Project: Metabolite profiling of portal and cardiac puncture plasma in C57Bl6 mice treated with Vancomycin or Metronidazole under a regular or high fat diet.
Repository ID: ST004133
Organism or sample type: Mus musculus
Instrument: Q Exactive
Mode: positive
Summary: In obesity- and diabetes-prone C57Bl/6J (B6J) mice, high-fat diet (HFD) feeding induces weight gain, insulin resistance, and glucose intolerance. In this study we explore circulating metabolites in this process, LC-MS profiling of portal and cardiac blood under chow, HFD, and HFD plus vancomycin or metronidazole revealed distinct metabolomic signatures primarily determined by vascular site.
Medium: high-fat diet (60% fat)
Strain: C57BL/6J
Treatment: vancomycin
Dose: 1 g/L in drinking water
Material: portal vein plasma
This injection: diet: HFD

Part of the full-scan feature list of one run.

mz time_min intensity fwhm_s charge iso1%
123.079 0.33 2.3e5 1 - -
149.022 0.34 1.2e6 1 - -
204.048 0.34 2.6e6 1 1 8
203.051 0.34 6.8e5 1 - -
100.111 0.35 3.0e6 2 1 6
75.099 0.35 2.6e6 1 - -
199.216 0.35 2.4e6 2 1 13
242.257 0.35 2.1e6 2 1 16
186.195 0.35 8.5e5 2 1 9
188.211 0.35 5.8e5 1 1 12
212.211 0.35 5.8e5 2 1 15
184.180 0.35 5.8e5 2 1 10
104.106 0.35 5.3e5 1 - -
216.242 0.35 4.7e5 1 1 11
160.180 0.35 2.6e5 2 - -
126.021 0.35 2.4e5 1 - -
134.117 0.35 2.0e5 1 - -
114.066 0.35 2.0e5 3 - -
132.076 0.35 1.9e5 1 - -
187.180 0.35 1.9e5 2 - -
171.185 0.35 2.3e6 2 1 10
240.242 0.35 1.7e6 2 1 11
111.091 0.35 1.4e6 1 1 7
117.138 0.35 1.3e6 2 1 8
141.138 0.35 9.5e5 2 1 8
118.122 0.35 6.1e5 2 1 9
88.075 0.35 5.6e5 3 - -
158.164 0.35 5.1e5 2 - -
116.106 0.35 4.6e5 3 - -
130.158 0.35 4.1e5 2 - -
118.064 0.35 4.0e5 5 - -
184.985 0.35 4.0e5 54 - -
141.958 0.35 3.5e5 1 - -
182.984 0.35 3.4e5 3 - -
187.216 0.35 3.2e5 2 - -
212.073 0.35 3.2e5 3 1 15
101.119 0.35 3.2e5 2 - -
87.091 0.35 2.9e5 1 - -
159.148 0.35 2.9e5 2 - -
114.091 0.35 2.9e5 60 - -
